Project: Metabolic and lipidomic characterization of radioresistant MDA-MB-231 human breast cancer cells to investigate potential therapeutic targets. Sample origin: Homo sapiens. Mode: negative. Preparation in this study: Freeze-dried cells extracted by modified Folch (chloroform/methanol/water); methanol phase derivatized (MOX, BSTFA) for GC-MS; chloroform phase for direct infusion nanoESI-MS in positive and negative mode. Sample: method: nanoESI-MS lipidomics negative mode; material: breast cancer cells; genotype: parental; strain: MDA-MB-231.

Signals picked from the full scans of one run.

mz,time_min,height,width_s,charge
747.6,1.28,5.7e3,5,-
587.6,1.28,5.7e3,13,-
565.8,1.28,5.6e3,4,-
563.0,1.29,1.6e4,11,-
584.9,1.29,1.3e4,10,-
586.5,1.29,8.0e3,14,-
785.8,1.29,1.1e4,5,-
786.4,1.29,1.2e4,12,-
585.5,1.29,8.5e3,4,-
562.5,1.29,1.1e4,1,-
616.1,1.29,7.0e3,7,-
560.9,1.30,6.7e3,1,-
761.3,1.30,5.8e3,13,1
595.2,1.30,6.1e3,4,-
561.0,1.30,7.8e3,11,-
609.9,1.30,5.7e3,3,-
787.4,1.30,8.2e3,11,-
616.0,1.31,6.6e3,7,-
586.2,1.31,6.1e3,3,-
565.3,1.31,1.1e4,4,-
885.6,1.31,1.0e4,14,-
535.0,1.31,9.2e3,7,-
887.6,1.31,7.4e3,4,-
610.4,1.31,6.5e3,2,-
596.3,1.31,6.2e3,2,-
788.9,1.31,5.9e3,1,-
785.9,1.32,1.2e4,8,-
536.9,1.32,1.2e4,1,-
863.6,1.32,6.0e3,5,-
789.6,1.32,5.6e3,4,-
564.9,1.32,9.0e3,2,-
562.2,1.33,8.2e3,8,-
566.1,1.33,7.9e3,6,1
587.0,1.33,7.6e3,5,-
578.1,1.33,6.1e3,9,-
565.0,1.33,1.1e4,5,-
584.4,1.33,9.9e3,5,-
787.2,1.33,8.4e3,9,-
886.6,1.33,6.7e3,4,-
594.2,1.34,1.2e4,3,1
